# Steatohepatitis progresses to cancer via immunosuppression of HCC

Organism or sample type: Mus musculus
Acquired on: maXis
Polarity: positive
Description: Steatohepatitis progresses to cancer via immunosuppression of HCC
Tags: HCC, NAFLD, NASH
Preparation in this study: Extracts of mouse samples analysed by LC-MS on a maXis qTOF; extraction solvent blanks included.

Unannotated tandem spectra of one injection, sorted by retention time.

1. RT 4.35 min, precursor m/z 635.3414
(387.1914,100); (635.3439,52); (388.1959,27); (589.3018,27); (510.2540,27); (591.3132,22); (299.1379,21); (464.2182,20); (465.2231,17); (346.1919,17)

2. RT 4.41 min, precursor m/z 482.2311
(359.1586,100); (482.2304,99); (360.1649,31); (358.1548,27); (480.2662,25); (479.2972,21); (480.2307,20); (330.1588,17); (443.2419,16); (360.1325,16)

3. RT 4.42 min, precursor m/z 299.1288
(133.0649,100); (107.0481,99); (299.1322,79); (281.1102,70); (263.1040,54); (145.0616,38); (284.0298,32); (141.0698,29); (282.1197,27); (84.0830,22)

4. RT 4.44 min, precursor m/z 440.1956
(177.0552,100); (145.0285,22); (323.0911,15); (178.0607,10); (265.1514,10); (430.2003,9); (438.1867,8); (438.2941,8); (187.1523,8); (291.0654,7)

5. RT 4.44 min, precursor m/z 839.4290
(839.4326,100); (120.0792,50); (304.1299,35); (577.2324,26); (159.0894,21); (567.2559,20); (272.1753,18); (391.1677,15); (421.2021,14); (559.2297,13)

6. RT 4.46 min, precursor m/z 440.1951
(177.0551,100); (323.0900,21); (145.0298,13); (178.0591,11); (182.0849,10); (430.2189,9); (291.0674,8); (201.0447,8); (120.0786,7); (145.1011,7)

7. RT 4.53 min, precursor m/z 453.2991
(156.0783,100); (407.2936,85); (162.1360,76); (433.2807,67); (389.3000,62); (161.1355,58); (311.1588,54); (131.0848,50); (123.0798,49); (133.1037,48)

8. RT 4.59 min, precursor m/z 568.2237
(545.2072,100); (527.1984,89); (411.2203,82); (447.2422,41); (429.2282,39); (546.2130,23); (465.2486,19); (393.2068,18); (543.1871,17); (430.2290,13)

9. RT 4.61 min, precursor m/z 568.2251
(545.2079,100); (527.1968,58); (411.2178,55); (429.2285,43); (447.2400,27); (393.2088,26); (412.2233,19); (546.2072,18); (448.2438,12); (430.2312,11)

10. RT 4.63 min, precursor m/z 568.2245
(545.2084,100); (527.1968,67); (411.2199,45); (393.2094,22); (429.2331,22); (447.2379,20); (546.2130,19); (412.2234,13); (547.2101,10); (528.2037,8)

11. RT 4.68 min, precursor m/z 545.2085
(545.2059,100); (527.1989,46); (429.2303,42); (411.2150,23); (542.3041,19); (393.2086,19); (355.2636,18); (427.1926,12); (430.2364,9); (429.2970,9)

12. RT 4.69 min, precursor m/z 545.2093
(545.2086,100); (527.1973,81); (411.2235,58); (543.1740,49); (429.2341,47); (355.2607,42); (393.2097,40); (447.2445,30); (429.3013,27); (184.0728,23)

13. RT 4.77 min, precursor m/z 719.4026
(373.2720,100); (355.2632,78); (356.2664,31); (374.2824,20); (391.2853,17); (231.1569,15); (261.1890,7); (329.1438,6); (245.1557,6); (185.1511,5)

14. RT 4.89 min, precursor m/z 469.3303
(469.3337,100); (451.3161,62); (433.3063,49); (119.0845,45); (157.1001,41); (217.1585,38); (199.1471,37); (231.1702,27); (219.1408,26); (213.1635,24)

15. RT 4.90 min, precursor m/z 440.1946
(177.0542,100); (145.0269,36); (351.0817,24); (178.0597,21); (325.1066,20); (117.0336,17); (221.0596,11); (95.0861,8); (423.2719,8); (165.0702,8)

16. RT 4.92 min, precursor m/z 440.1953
(177.0546,100); (145.0297,58); (325.1064,35); (291.1347,20); (117.0310,16); (293.0829,16); (351.0829,13); (308.0627,11); (400.9441,11); (135.1186,10)

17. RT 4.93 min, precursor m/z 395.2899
(395.2921,100); (377.2860,36); (359.2687,20); (245.1915,20); (393.2181,13); (378.2834,13); (330.2385,13); (88.0748,10); (87.0941,8); (203.1443,7)

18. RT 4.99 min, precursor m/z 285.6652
(224.1235,100); (272.1552,78); (215.1213,77); (242.1367,73); (233.1322,69); (251.1427,68); (260.1459,68); (206.1122,24); (81.0672,21); (263.1511,20)

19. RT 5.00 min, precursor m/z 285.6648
(224.1252,100); (233.1290,59); (215.1183,50); (242.1379,45); (251.1405,37); (260.1487,35); (274.1588,34); (206.1134,29); (272.1591,25); (263.1524,19)

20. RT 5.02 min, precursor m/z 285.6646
(260.1469,100); (224.1259,61); (272.1569,57); (251.1427,55); (215.1224,44); (233.1314,42); (263.1503,41); (242.1351,37); (274.1602,27); (206.1165,20)

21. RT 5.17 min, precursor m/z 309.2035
(309.2020,100); (273.1840,7); (93.0705,6); (119.0842,6); (121.1056,6); (260.1835,6); (297.6805,6); (298.1843,6); (159.1027,6); (199.1535,6)

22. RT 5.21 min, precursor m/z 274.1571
(263.1476,100); (224.1260,88); (233.1288,81); (215.1189,63); (272.1560,41); (219.1158,17); (255.1612,17); (187.0780,16); (147.1249,15); (259.1704,15)

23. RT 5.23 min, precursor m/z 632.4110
(632.4116,100); (447.2411,34); (429.2323,17); (355.2644,16); (465.2537,11); (433.1997,6); (448.2528,6); (446.2766,5); (159.1138,5); (430.2337,4)

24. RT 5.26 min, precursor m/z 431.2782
(431.2800,100); (429.2248,13); (205.1616,10); (413.2937,10); (355.2628,10); (429.2652,9); (429.2856,9); (107.0858,8); (416.2924,8); (213.1625,7)

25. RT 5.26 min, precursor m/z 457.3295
(337.1808,100); (201.1623,98); (173.1299,91); (439.3197,84); (215.1827,79); (133.1055,76); (159.1183,69); (121.0972,66); (187.1490,64); (455.2780,63)

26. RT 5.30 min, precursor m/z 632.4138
(632.4106,100); (447.2337,30); (439.3520,26); (249.1823,25); (199.1467,19); (373.2774,16); (191.1790,16); (355.2504,15); (411.2122,15); (629.3513,14)

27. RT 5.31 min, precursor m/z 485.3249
(159.1165,100); (485.3187,91); (201.1644,89); (469.2947,87); (483.3129,78); (173.1350,76); (185.1311,70); (133.0997,59); (467.3287,56); (483.2539,56)

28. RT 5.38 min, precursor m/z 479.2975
(479.2928,100); (287.1975,51); (462.3044,29); (463.3050,29); (269.1860,26); (477.2838,25); (305.2060,21); (460.2470,20); (279.1770,20); (331.0746,19)

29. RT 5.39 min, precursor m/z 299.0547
(299.0565,100); (279.2306,16); (119.0850,12); (181.0119,10); (209.1404,10); (243.0652,9); (241.0430,8); (237.1212,7); (81.0679,7); (97.0655,7)

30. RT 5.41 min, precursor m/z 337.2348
(337.2367,100); (317.2158,23); (321.2069,14); (335.2222,14); (273.1487,12); (315.1523,11); (290.2097,11); (265.1460,11); (275.2054,11); (293.1440,10)
